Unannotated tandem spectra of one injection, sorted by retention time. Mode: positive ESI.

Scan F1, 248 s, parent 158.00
- 96.38 [19]
- 98.46 [40]
- 106.97 [61]
- 107.00 [97]
- 110.02 [28]
- 115.97 [47]
- 116.98 [89]
- 117.51 [55]
- 117.88 [30]
- 124.98 [48]
- 125.00 [46]
- 125.33 [52]
- 125.98 [66]
- 126.99 [39]
- 127.60 [16]
- 133.98 [100]
- 134.94 [30]
- 134.98 [40]
- 138.96 [54]
- 139.96 [41]
- 142.99 [41]
- 149.06 [41]
- 152.95 [48]
- 153.06 [12]
- 158.00 [35]
- 158.20 [45]

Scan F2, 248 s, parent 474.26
- 108.07 [31]
- 217.23 [18]
- 237.05 [28]
- 237.22 [31]
- 271.92 [26]
- 339.87 [23]
- 348.93 [27]
- 350.85 [23]
- 352.86 [40]
- 357.87 [34]
- 361.89 [37]
- 368.90 [45]
- 377.42 [30]
- 379.19 [16]
- 384.88 [26]
- 385.42 [23]
- 389.33 [20]
- 396.56 [45]
- 397.12 [25]
- 412.36 [26]
- 412.83 [15]
- 412.87 [30]
- 414.81 [34]
- 426.82 [22]
- 429.18 [28]
- 430.09 [21]
- 430.87 [27]
- 431.21 [49]
- 432.22 [21]
- 433.25 [35]
- 433.36 [21]
- 434.87 [24]
- 446.24 [20]
- 457.32 [31]
- 474.26 [100]
- 474.32 [20]

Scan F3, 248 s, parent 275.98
- 140.92 [15]
- 142.01 [13]
- 148.43 [13]
- 158.92 [13]
- 160.04 [12]
- 180.95 [18]
- 194.91 [20]
- 198.93 [29]
- 199.96 [13]
- 200.92 [21]
- 200.96 [12]
- 211.95 [11]
- 212.92 [17]
- 212.94 [15]
- 214.56 [13]
- 216.94 [100]
- 228.41 [17]
- 230.93 [13]
- 231.09 [16]
- 232.93 [17]
- 234.02 [12]
- 234.95 [94]
- 235.95 [43]
- 236.95 [20]
- 237.95 [14]
- 248.94 [13]
- 250.94 [13]
- 252.96 [37]
- 254.81 [12]
- 255.89 [12]
- 257.97 [19]
- 259.98 [13]
- 264.91 [12]
- 267.91 [14]
- 272.52 [14]
- 273.45 [15]

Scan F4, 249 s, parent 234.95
- 104.96 [51]
- 159.04 [28]
- 165.02 [28]
- 176.93 [38]
- 178.41 [36]
- 179.08 [28]
- 180.92 [56]
- 182.93 [40]
- 186.93 [38]
- 190.95 [28]
- 191.95 [72]
- 194.54 [28]
- 194.98 [35]
- 195.91 [33]
- 196.45 [34]
- 196.96 [36]
- 198.93 [37]
- 201.94 [33]
- 202.95 [46]
- 204.42 [32]
- 205.46 [34]
- 205.94 [36]
- 208.94 [35]
- 209.95 [46]
- 210.96 [29]
- 213.45 [38]
- 215.11 [38]
- 216.12 [34]
- 216.94 [100]
- 221.44 [30]
- 222.94 [32]
- 223.94 [37]
- 225.14 [29]
- 230.93 [30]
- 231.47 [34]
- 234.95 [66]

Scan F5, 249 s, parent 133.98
- 99.95 [93]
- 116.93 [100]
- 124.97 [89]
- 133.98 [93]
- 134.30 [74]

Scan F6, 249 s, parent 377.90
- 234.91 [64]
- 239.18 [43]
- 242.91 [57]
- 263.83 [53]
- 264.73 [44]
- 266.37 [59]
- 266.88 [46]
- 268.43 [48]
- 303.90 [43]
- 308.90 [43]
- 309.92 [48]
- 311.22 [60]
- 313.22 [49]
- 315.21 [42]
- 320.89 [43]
- 321.90 [64]
- 327.89 [62]
- 328.39 [43]
- 329.91 [60]
- 330.89 [46]
- 331.39 [54]
- 335.88 [60]
- 336.91 [55]
- 337.38 [48]
- 338.87 [57]
- 339.19 [43]
- 340.87 [41]
- 341.06 [73]
- 341.88 [68]
- 341.92 [46]
- 354.90 [48]
- 358.28 [71]
- 360.88 [49]
- 372.89 [52]
- 375.92 [41]
- 378.24 [100]

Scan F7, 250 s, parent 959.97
- 423.86 [5]
- 463.19 [8]
- 526.25 [14]
- 707.11 [19]
- 716.82 [23]
- 729.83 [8]
- 732.74 [16]
- 777.13 [30]
- 822.98 [18]
- 827.67 [5]
- 863.12 [32]
- 883.07 [11]
- 895.62 [29]
- 918.48 [13]
- 941.06 [19]
- 959.95 [56]
- 959.97 [100]
- 960.07 [16]

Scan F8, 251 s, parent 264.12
- 105.02 [57]
- 134.94 [37]
- 138.08 [43]
- 151.91 [43]
- 152.96 [55]
- 166.97 [43]
- 177.91 [57]
- 180.95 [75]
- 182.93 [41]
- 184.89 [40]
- 185.91 [41]
- 189.52 [45]
- 194.91 [42]
- 198.93 [42]
- 199.93 [49]
- 202.92 [43]
- 203.54 [57]
- 204.04 [43]
- 205.10 [45]
- 207.08 [44]
- 212.39 [47]
- 212.95 [50]
- 213.01 [41]
- 216.97 [43]
- 226.91 [50]
- 230.93 [98]
- 232.97 [42]
- 233.72 [45]
- 234.13 [51]
- 234.45 [54]
- 234.96 [38]
- 239.95 [57]
- 244.94 [100]
- 250.92 [48]
- 260.93 [52]
- 261.93 [42]

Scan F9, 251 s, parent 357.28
- 135.12 [33]
- 149.14 [20]
- 177.16 [20]
- 187.15 [21]
- 189.16 [31]
- 201.16 [23]
- 202.16 [27]
- 221.15 [21]
- 232.94 [30]
- 243.18 [22]
- 254.89 [24]
- 264.90 [27]
- 268.08 [21]
- 271.92 [29]
- 278.24 [21]
- 279.88 [20]
- 280.85 [32]
- 287.40 [21]
- 293.92 [28]
- 299.90 [22]
- 300.41 [21]
- 307.85 [24]
- 307.89 [28]
- 308.91 [23]
- 327.86 [26]
- 330.89 [25]
- 331.90 [28]
- 332.94 [22]
- 334.87 [26]
- 335.21 [30]
- 336.93 [37]
- 337.56 [25]
- 345.87 [22]
- 355.28 [22]
- 357.24 [21]
- 357.28 [100]

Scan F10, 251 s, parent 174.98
- 95.10 [24]
- 106.99 [72]
- 109.00 [39]
- 117.98 [42]
- 124.96 [49]
- 125.01 [36]
- 125.17 [21]
- 128.56 [14]
- 133.93 [32]
- 134.94 [41]
- 138.96 [51]
- 148.02 [65]
- 151.49 [26]
- 152.95 [43]
- 153.96 [33]
- 154.99 [44]
- 156.94 [33]
- 156.97 [84]
- 157.96 [31]
- 158.00 [41]
- 163.46 [29]
- 166.97 [24]
- 169.14 [45]
- 172.97 [70]
- 174.98 [100]
- 175.08 [17]

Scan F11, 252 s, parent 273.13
- 128.25 [12]
- 155.07 [12]
- 158.93 [18]
- 171.87 [12]
- 173.67 [13]
- 176.94 [11]
- 186.92 [13]
- 197.94 [14]
- 198.93 [50]
- 208.96 [15]
- 209.65 [17]
- 212.91 [11]
- 213.90 [12]
- 213.94 [12]
- 214.15 [14]
- 214.92 [12]
- 216.94 [54]
- 221.93 [13]
- 228.12 [11]
- 230.00 [14]
- 234.95 [100]
- 238.40 [12]
- 238.45 [13]
- 250.42 [13]
- 250.93 [12]
- 251.12 [11]
- 252.41 [11]
- 252.91 [12]
- 252.96 [23]
- 257.97 [18]
- 260.92 [14]
- 262.05 [12]
- 262.92 [31]
- 263.90 [11]
- 270.96 [14]
- 273.16 [13]

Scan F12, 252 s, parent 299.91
- 131.99 [37]
- 155.27 [32]
- 195.91 [37]
- 205.46 [36]
- 210.39 [38]
- 212.92 [32]
- 214.92 [33]
- 219.44 [36]
- 230.25 [32]
- 230.93 [86]
- 230.96 [32]
- 232.93 [75]
- 234.90 [45]
- 234.94 [42]
- 239.23 [38]
- 239.93 [50]
- 240.24 [33]
- 243.91 [36]
- 244.94 [36]
- 247.90 [36]
- 249.44 [43]
- 257.25 [39]
- 258.93 [100]
- 261.41 [39]
- 262.11 [39]
- 263.59 [38]
- 268.94 [38]
- 269.93 [40]
- 270.92 [40]
- 271.94 [41]
- 275.25 [41]
- 276.94 [76]
- 277.91 [46]
- 278.93 [44]
- 279.74 [46]
- 282.89 [42]

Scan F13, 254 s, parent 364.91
- 144.42 [35]
- 162.92 [48]
- 173.93 [32]
- 202.95 [58]
- 214.94 [36]
- 264.43 [45]
- 264.87 [41]
- 267.03 [39]
- 267.85 [42]
- 268.93 [39]
- 270.93 [41]
- 285.87 [34]
- 289.40 [39]
- 289.98 [37]
- 295.36 [56]
- 300.87 [39]
- 301.85 [32]
- 303.40 [58]
- 305.88 [50]
- 311.39 [50]
- 313.85 [40]
- 315.23 [51]
- 320.89 [36]
- 323.87 [38]
- 330.40 [58]
- 334.57 [53]
- 335.87 [54]
- 340.38 [41]
- 341.87 [37]
- 341.91 [33]
- 345.07 [51]
- 346.17 [100]
- 346.92 [45]
- 347.05 [36]
- 352.87 [51]
- 364.92 [36]

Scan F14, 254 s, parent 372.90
- 115.09 [54]
- 115.61 [34]
- 291.22 [37]
- 297.94 [29]
- 299.54 [34]
- 304.37 [31]
- 316.92 [29]
- 318.87 [33]
- 321.38 [33]
- 326.89 [33]
- 327.88 [33]
- 329.89 [37]
- 330.88 [40]
- 333.11 [36]
- 334.86 [44]
- 336.87 [62]
- 339.90 [37]
- 340.39 [31]
- 342.72 [33]
- 342.89 [30]
- 344.85 [31]
- 346.87 [31]
- 350.88 [30]
- 352.89 [41]
- 352.92 [60]
- 353.32 [32]
- 354.32 [48]
- 354.89 [100]
- 355.08 [31]
- 355.89 [37]
- 364.29 [29]
- 368.87 [29]
- 371.33 [42]
- 372.90 [31]
- 372.98 [29]
- 373.13 [33]

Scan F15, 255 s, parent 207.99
- 116.97 [28]
- 120.95 [28]
- 122.79 [24]
- 122.97 [22]
- 125.99 [100]
- 126.99 [34]
- 136.97 [34]
- 146.43 [29]
- 146.45 [25]
- 148.95 [22]
- 150.90 [26]
- 157.96 [36]
- 158.95 [25]
- 158.99 [20]
- 166.96 [27]
- 167.02 [38]
- 174.94 [41]
- 174.98 [31]
- 175.95 [26]
- 176.98 [29]
- 182.45 [24]
- 184.46 [41]
- 184.97 [73]
- 185.97 [37]
- 187.93 [34]
- 188.60 [29]
- 192.04 [35]
- 193.97 [41]
- 194.09 [39]
- 194.91 [55]
- 195.09 [24]
- 195.91 [23]
- 196.48 [33]
- 204.95 [35]
- 204.97 [21]
- 207.99 [31]

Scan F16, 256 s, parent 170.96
- 105.03 [21]
- 105.69 [5]
- 116.93 [19]
- 125.15 [17]
- 130.01 [100]
- 134.83 [19]
- 134.94 [18]
- 135.81 [12]
- 135.94 [8]
- 136.33 [8]
- 147.04 [16]
- 147.97 [24]
- 148.02 [35]
- 148.98 [16]
- 150.93 [9]
- 152.95 [36]
- 153.96 [15]
- 154.95 [17]
- 155.98 [12]
- 163.96 [31]
- 163.98 [11]
- 171.14 [16]

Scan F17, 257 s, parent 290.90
- 97.88 [61]
- 124.53 [27]
- 140.92 [100]
- 147.58 [32]
- 158.92 [37]
- 179.14 [35]
- 179.47 [19]
- 180.95 [8]
- 191.94 [40]
- 194.91 [36]
- 201.91 [52]
- 206.88 [45]
- 209.03 [68]
- 214.92 [46]
- 221.03 [36]
- 221.92 [18]
- 226.89 [51]
- 230.00 [49]
- 230.94 [47]
- 233.44 [72]
- 233.96 [44]
- 247.93 [37]
- 250.91 [37]
- 251.93 [59]
- 252.95 [37]
- 255.16 [35]
- 256.92 [47]
- 257.93 [23]
- 261.14 [28]
- 265.92 [58]
- 270.18 [36]
- 270.96 [44]
- 274.98 [36]
- 276.16 [45]
- 289.14 [49]
- 290.89 [28]

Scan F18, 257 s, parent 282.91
- 106.75 [58]
- 134.41 [45]
- 138.09 [39]
- 162.00 [36]
- 167.41 [53]
- 175.96 [59]
- 177.67 [67]
- 185.43 [65]
- 199.91 [35]
- 215.88 [58]
- 224.89 [45]
- 224.95 [40]
- 232.90 [39]
- 233.90 [46]
- 234.40 [57]
- 234.90 [43]
- 234.95 [37]
- 240.93 [35]
- 241.44 [45]
- 242.91 [43]
- 251.92 [48]
- 252.91 [40]
- 253.91 [36]
- 254.92 [43]
- 256.45 [45]
- 259.94 [43]
- 260.91 [57]
- 261.40 [55]
- 262.95 [60]
- 263.15 [36]
- 264.89 [39]
- 266.94 [60]
- 269.92 [100]
- 270.41 [57]
- 270.92 [47]
- 271.92 [58]

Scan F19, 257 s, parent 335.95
- 96.32 [17]
- 136.76 [19]
- 144.93 [21]
- 194.91 [24]
- 223.25 [28]
- 242.93 [14]
- 252.91 [33]
- 254.89 [25]
- 258.75 [15]
- 258.90 [19]
- 261.90 [21]
- 272.88 [36]
- 276.91 [55]
- 280.92 [17]
- 283.90 [20]
- 285.03 [28]
- 289.40 [26]
- 290.90 [18]
- 292.89 [16]
- 294.92 [100]
- 295.19 [21]
- 296.20 [17]
- 296.91 [50]
- 297.98 [29]
- 298.39 [25]
- 299.92 [39]
- 301.40 [27]
- 301.91 [23]
- 304.94 [31]
- 305.91 [25]
- 312.93 [18]
- 314.93 [17]
- 315.39 [20]
- 316.00 [21]
- 329.56 [22]
- 330.95 [20]

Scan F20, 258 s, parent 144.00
- 97.95 [37]
- 97.99 [100]
- 100.11 [32]
- 101.65 [13]
- 102.97 [36]
- 103.10 [20]
- 103.96 [74]
- 104.01 [25]
- 106.96 [41]
- 115.96 [41]
- 116.93 [33]
- 121.04 [32]
- 121.91 [28]
- 121.97 [62]
- 124.97 [37]
- 125.47 [32]
- 125.99 [47]
- 130.95 [42]
- 131.96 [60]
- 133.91 [29]
- 133.98 [56]
- 134.17 [8]
- 134.95 [31]
- 135.05 [35]
- 135.84 [13]
- 144.00 [47]

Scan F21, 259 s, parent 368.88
- 115.09 [47]
- 123.12 [47]
- 166.80 [25]
- 211.06 [30]
- 214.09 [37]
- 248.95 [48]
- 284.87 [43]
- 291.86 [54]
- 298.89 [30]
- 301.67 [26]
- 309.89 [59]
- 313.91 [35]
- 314.87 [41]
- 320.90 [26]
- 321.40 [52]
- 322.38 [46]
- 323.21 [56]
- 323.96 [62]
- 325.86 [45]
- 327.05 [35]
- 329.90 [100]
- 331.39 [49]
- 334.40 [31]
- 336.99 [38]
- 337.90 [54]
- 338.87 [35]
- 341.89 [53]
- 344.92 [61]
- 350.93 [24]
- 354.87 [26]
- 354.95 [36]
- 363.24 [55]
- 363.38 [50]
- 366.14 [52]
- 368.68 [54]
- 369.16 [40]

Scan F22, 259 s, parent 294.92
- 140.92 [25]
- 158.93 [35]
- 199.94 [42]
- 214.92 [57]
- 216.39 [43]
- 222.99 [25]
- 231.05 [24]
- 232.93 [100]
- 233.39 [29]
- 233.91 [26]
- 239.94 [26]
- 242.89 [44]
- 248.94 [26]
- 250.94 [27]
- 251.91 [27]
- 251.94 [31]
- 254.42 [27]
- 256.88 [27]
- 257.93 [42]
- 257.97 [26]
- 260.92 [44]
- 261.55 [36]
- 261.92 [25]
- 263.42 [30]
- 264.17 [30]
- 265.44 [28]
- 269.61 [41]
- 269.91 [31]
- 270.43 [32]
- 272.90 [34]
- 276.91 [25]
- 277.07 [27]
- 277.98 [33]
- 278.90 [31]
- 293.14 [27]
- 294.91 [34]

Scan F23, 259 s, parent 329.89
- 135.05 [46]
- 158.93 [47]
- 203.27 [46]
- 207.18 [43]
- 219.21 [32]
- 220.14 [30]
- 237.88 [33]
- 253.25 [30]
- 262.85 [38]
- 263.92 [43]
- 264.90 [49]
- 265.91 [33]
- 266.93 [100]
- 267.90 [50]
- 267.93 [33]
- 272.44 [42]
- 275.38 [40]
- 286.93 [52]
- 289.39 [54]
- 291.40 [48]
- 294.92 [41]
- 295.09 [51]
- 295.43 [39]
- 297.87 [43]
- 299.90 [92]
- 300.90 [49]
- 304.11 [43]
- 304.97 [36]
- 305.95 [43]
- 308.91 [48]
- 309.42 [55]
- 310.93 [44]
- 312.94 [36]
- 316.40 [73]
- 316.55 [55]
- 319.41 [69]

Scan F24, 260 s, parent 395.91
- 224.89 [36]
- 268.10 [33]
- 302.88 [52]
- 303.86 [41]
- 308.93 [38]
- 310.91 [39]
- 312.90 [31]
- 329.88 [39]
- 330.85 [38]
- 332.85 [40]
- 333.15 [33]
- 334.92 [32]
- 337.34 [42]
- 337.87 [31]
- 341.88 [32]
- 345.24 [38]
- 346.19 [40]
- 346.87 [38]
- 350.38 [31]
- 352.92 [33]
- 353.03 [35]
- 355.89 [48]
- 356.90 [34]
- 359.87 [74]
- 360.91 [35]
- 363.95 [42]
- 364.50 [40]
- 366.89 [33]
- 372.78 [31]
- 372.90 [37]
- 375.97 [32]
- 377.90 [100]
- 378.91 [34]
- 379.89 [39]
- 390.73 [31]
- 394.25 [38]

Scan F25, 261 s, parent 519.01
- 122.52 [50]
- 192.95 [53]
- 246.99 [39]
- 280.90 [31]
- 353.30 [29]
- 366.27 [42]
- 382.86 [41]
- 392.15 [53]
- 413.16 [41]
- 419.18 [29]
- 420.47 [34]
- 433.93 [39]
- 434.32 [41]
- 438.85 [54]
- 440.79 [37]
- 442.18 [37]
- 447.24 [42]
- 449.19 [74]
- 449.24 [47]
- 454.81 [46]
- 457.81 [29]
- 466.02 [49]
- 466.83 [61]
- 475.81 [30]
- 480.47 [100]
- 480.80 [42]
- 482.31 [52]
- 487.81 [42]
- 490.71 [47]
- 491.32 [41]
- 493.85 [41]
- 498.80 [31]
- 510.83 [32]
- 516.79 [39]
- 517.46 [31]
- 519.37 [38]

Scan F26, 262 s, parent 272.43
- 99.12 [17]
- 156.63 [14]
- 160.25 [20]
- 186.92 [14]
- 188.04 [18]
- 191.95 [16]
- 206.88 [19]
- 214.92 [12]
- 216.94 [15]
- 221.93 [20]
- 226.94 [20]
- 227.09 [15]
- 228.93 [12]
- 230.94 [33]
- 232.93 [24]
- 234.95 [100]
- 237.94 [21]
- 238.08 [18]
- 242.92 [18]
- 246.94 [16]
- 247.16 [16]
- 248.89 [12]
- 248.94 [12]
- 249.91 [18]
- 250.60 [14]
- 250.94 [27]
- 251.91 [12]
- 252.41 [16]
- 256.16 [12]
- 256.27 [15]
- 257.96 [16]
- 258.68 [13]
- 260.63 [15]
- 260.94 [17]
- 269.92 [16]
- 272.26 [17]

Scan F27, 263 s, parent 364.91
- 98.44 [23]
- 181.97 [25]
- 221.93 [28]
- 241.94 [24]
- 255.84 [24]
- 276.85 [20]
- 278.93 [40]
- 285.30 [24]
- 287.15 [32]
- 288.93 [21]
- 291.87 [28]
- 298.88 [27]
- 300.88 [100]
- 304.93 [33]
- 306.86 [25]
- 316.25 [24]
- 316.87 [33]
- 321.88 [28]
- 323.59 [24]
- 323.87 [31]
- 327.88 [28]
- 328.88 [20]
- 330.54 [22]
- 331.66 [29]
- 332.89 [20]
- 337.41 [24]
- 338.67 [31]
- 339.10 [26]
- 339.39 [29]
- 339.88 [28]
- 344.08 [27]
- 345.22 [29]
- 345.25 [28]
- 356.41 [22]
- 358.36 [29]
- 363.27 [22]

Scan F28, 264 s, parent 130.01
- 94.98 [48]
- 97.21 [81]
- 99.03 [85]
- 106.50 [92]
- 108.04 [90]
- 110.92 [83]
- 111.97 [71]
- 113.44 [67]
- 113.96 [83]
- 114.55 [100]
- 116.93 [77]
- 117.93 [85]
- 125.83 [62]
- 126.00 [88]
- 126.52 [81]
- 130.01 [52]
- 130.16 [71]

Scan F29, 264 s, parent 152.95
- 96.49 [21]
- 109.05 [21]
- 112.01 [26]
- 113.96 [41]
- 116.93 [32]
- 123.04 [36]
- 128.02 [29]
- 130.02 [26]
- 134.94 [100]
- 136.95 [32]
- 152.95 [41]

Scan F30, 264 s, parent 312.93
- 202.86 [19]
- 207.72 [20]
- 210.09 [21]
- 214.92 [22]
- 233.90 [25]
- 242.88 [20]
- 245.88 [22]
- 248.90 [20]
- 254.91 [19]
- 255.39 [22]
- 258.90 [33]
- 260.91 [19]
- 260.96 [22]
- 261.89 [22]
- 269.93 [25]
- 270.92 [19]
- 272.53 [18]
- 272.95 [18]
- 273.63 [22]
- 273.89 [24]
- 274.42 [18]
- 275.40 [24]
- 276.20 [21]
- 276.80 [17]
- 276.91 [64]
- 281.17 [18]
- 290.39 [18]
- 290.91 [18]
- 292.99 [19]
- 293.88 [25]
- 294.92 [100]
- 295.11 [22]
- 295.20 [19]
- 295.92 [21]
- 298.90 [27]
- 313.21 [19]

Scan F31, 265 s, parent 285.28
- 94.83 [46]
- 113.06 [49]
- 172.94 [57]
- 185.15 [48]
- 189.57 [68]
- 206.88 [57]
- 216.93 [38]
- 226.93 [47]
- 227.92 [39]
- 233.90 [60]
- 234.94 [77]
- 235.40 [37]
- 240.91 [49]
- 241.24 [37]
- 241.99 [39]
- 242.90 [46]
- 244.93 [38]
- 247.01 [39]
- 247.86 [64]
- 250.66 [63]
- 251.92 [64]
- 254.91 [45]
- 256.44 [73]
- 260.92 [100]
- 261.42 [48]
- 261.92 [57]
- 261.99 [72]
- 262.92 [42]
- 262.95 [45]
- 263.92 [43]
- 267.95 [49]
- 268.89 [39]
- 269.93 [51]
- 270.41 [75]
- 277.93 [57]
- 285.29 [52]

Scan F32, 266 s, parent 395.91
- 179.18 [40]
- 215.89 [35]
- 242.91 [30]
- 273.33 [45]
- 290.41 [34]
- 292.83 [54]
- 299.91 [36]
- 302.88 [39]
- 306.90 [41]
- 306.94 [34]
- 308.91 [43]
- 318.86 [50]
- 327.87 [48]
- 329.84 [33]
- 336.90 [45]
- 337.87 [34]
- 340.14 [30]
- 347.84 [34]
- 350.86 [39]
- 351.87 [33]
- 351.96 [43]
- 352.86 [41]
- 352.93 [41]
- 354.88 [52]
- 354.95 [32]
- 356.89 [43]
- 357.53 [36]
- 360.04 [59]
- 360.90 [33]
- 361.20 [39]
- 362.20 [42]
- 363.57 [34]
- 370.88 [39]
- 372.90 [35]
- 377.90 [100]
- 390.92 [30]

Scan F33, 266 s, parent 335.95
- 141.54 [35]
- 145.05 [38]
- 152.95 [48]
- 182.90 [30]
- 237.11 [65]
- 247.00 [33]
- 252.90 [41]
- 258.89 [38]
- 259.39 [36]
- 260.90 [29]
- 264.44 [35]
- 265.94 [32]
- 271.97 [30]
- 272.89 [28]
- 273.87 [32]
- 276.56 [29]
- 276.91 [27]
- 277.91 [30]
- 278.90 [31]
- 284.91 [43]
- 290.90 [28]
- 291.06 [36]
- 292.90 [29]
- 293.91 [36]
- 294.92 [100]
- 295.91 [33]
- 297.91 [41]
- 299.92 [53]
- 303.88 [43]
- 307.39 [30]
- 316.42 [32]
- 322.40 [32]
- 329.92 [36]
- 333.74 [30]
- 335.72 [33]
- 336.14 [31]

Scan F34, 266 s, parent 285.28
- 98.04 [40]
- 158.61 [58]
- 177.80 [42]
- 198.93 [42]
- 201.84 [44]
- 201.90 [46]
- 208.92 [53]
- 209.89 [41]
- 210.41 [62]
- 216.94 [48]
- 225.90 [50]
- 226.93 [43]
- 234.44 [49]
- 234.90 [42]
- 242.91 [43]
- 242.97 [47]
- 243.91 [45]
- 244.94 [100]
- 245.20 [58]
- 248.89 [50]
- 249.93 [51]
- 250.92 [42]
- 251.90 [51]
- 251.95 [51]
- 252.91 [43]
- 253.61 [53]
- 256.91 [48]
- 260.96 [45]
- 262.95 [40]
- 264.89 [50]
- 269.92 [49]
- 270.42 [84]
- 270.92 [56]
- 271.43 [42]
- 272.42 [45]
- 279.40 [42]

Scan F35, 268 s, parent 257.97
- 115.64 [21]
- 144.80 [18]
- 150.72 [18]
- 164.93 [19]
- 177.47 [18]
- 190.96 [20]
- 191.59 [28]
- 192.93 [18]
- 194.91 [21]
- 198.57 [26]
- 198.93 [37]
- 201.92 [18]
- 211.96 [19]
- 213.40 [23]
- 213.97 [20]
- 214.92 [45]
- 216.94 [21]
- 217.92 [20]
- 221.04 [18]
- 223.43 [24]
- 223.46 [23]
- 224.91 [19]
- 225.93 [18]
- 232.46 [27]
- 232.93 [32]
- 233.73 [21]
- 234.06 [22]
- 234.95 [100]
- 235.95 [20]
- 241.95 [18]
- 246.43 [20]
- 248.06 [19]
- 252.95 [30]
- 253.98 [24]
- 255.97 [19]
- 257.96 [29]

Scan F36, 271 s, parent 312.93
- 111.08 [13]
- 221.93 [16]
- 237.96 [14]
- 239.88 [12]
- 244.58 [14]
- 254.88 [23]
- 258.90 [18]
- 262.85 [12]
- 262.91 [13]
- 269.92 [14]
- 271.92 [15]
- 272.41 [16]
- 272.93 [14]
- 276.91 [31]
- 277.12 [12]
- 279.28 [15]
- 279.42 [14]
- 281.89 [12]
- 281.93 [15]
- 283.44 [16]
- 283.91 [18]
- 288.33 [16]
- 294.40 [14]
- 294.92 [100]
- 295.33 [13]
- 295.92 [32]
- 296.92 [21]
- 297.58 [12]
- 298.89 [13]
- 299.90 [26]
- 302.42 [15]
- 304.06 [12]
- 309.27 [14]
- 309.88 [14]
- 311.26 [13]
- 312.93 [45]

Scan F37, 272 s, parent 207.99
- 98.48 [27]
- 100.98 [30]
- 104.96 [41]
- 125.99 [83]
- 129.00 [32]
- 139.93 [80]
- 141.54 [38]
- 148.94 [45]
- 149.56 [33]
- 156.98 [31]
- 158.93 [45]
- 160.43 [40]
- 165.56 [37]
- 166.61 [48]
- 166.96 [73]
- 168.02 [35]
- 168.92 [37]
- 174.95 [39]
- 174.99 [33]
- 175.95 [30]
- 178.45 [33]
- 180.95 [47]
- 182.85 [25]
- 184.45 [39]
- 184.54 [34]
- 184.97 [100]
- 186.51 [37]
- 188.04 [45]
- 190.46 [39]
- 190.95 [30]
- 193.45 [43]
- 193.96 [47]
- 194.91 [45]
- 201.94 [32]
- 202.98 [62]
- 206.06 [38]

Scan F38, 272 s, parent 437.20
- 105.84 [41]
- 158.93 [55]
- 189.99 [36]
- 246.87 [31]
- 271.92 [33]
- 284.87 [41]
- 300.93 [31]
- 302.86 [31]
- 306.89 [39]
- 322.88 [46]
- 332.87 [37]
- 338.12 [36]
- 339.92 [38]
- 341.54 [53]
- 349.20 [33]
- 350.86 [37]
- 352.89 [50]
- 354.82 [32]
- 355.13 [32]
- 359.38 [32]
- 360.87 [72]
- 368.90 [31]
- 378.13 [32]
- 378.87 [65]
- 378.90 [44]
- 379.88 [42]
- 386.89 [43]
- 387.10 [36]
- 396.88 [100]
- 396.91 [39]
- 414.73 [33]
- 414.89 [61]
- 415.88 [49]
- 424.81 [42]
- 437.18 [32]
- 437.21 [32]

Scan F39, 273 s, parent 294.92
- 117.53 [29]
- 140.92 [36]
- 151.17 [29]
- 158.93 [32]
- 186.93 [36]
- 194.91 [31]
- 212.91 [24]
- 214.92 [100]
- 222.89 [25]
- 222.93 [32]
- 232.89 [29]
- 233.91 [31]
- 235.95 [31]
- 236.42 [33]
- 238.12 [31]
- 242.97 [34]
- 243.38 [26]
- 251.91 [32]
- 252.88 [32]
- 252.92 [28]
- 258.90 [34]
- 259.40 [34]
- 259.90 [26]
- 259.98 [33]
- 260.91 [28]
- 263.42 [45]
- 265.42 [36]
- 272.44 [26]
- 272.94 [35]
- 276.97 [32]
- 278.90 [32]
- 282.93 [38]
- 293.19 [29]
- 294.92 [56]
- 294.99 [31]
- 295.19 [25]

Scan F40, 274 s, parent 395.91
- 183.90 [54]
- 200.88 [41]
- 205.91 [40]
- 209.71 [44]
- 273.35 [53]
- 281.90 [55]
- 285.46 [38]
- 289.13 [39]
- 293.93 [36]
- 295.38 [55]
- 297.33 [37]
- 298.92 [38]
- 299.89 [66]
- 300.87 [48]
- 304.91 [59]
- 307.89 [57]
- 309.17 [44]
- 314.92 [41]
- 318.86 [43]
- 320.87 [41]
- 325.37 [50]
- 330.26 [46]
- 338.86 [42]
- 345.22 [48]
- 345.91 [42]
- 350.54 [45]
- 350.87 [47]
- 354.89 [100]
- 355.85 [38]
- 356.88 [48]
- 359.91 [41]
- 359.99 [41]
- 374.89 [39]
- 377.90 [36]
- 386.19 [44]
- 395.92 [89]

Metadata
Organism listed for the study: Montastraea annularis
Instrument: maXis
Sample: method: maXis
Project: M annularis microbial community isolates
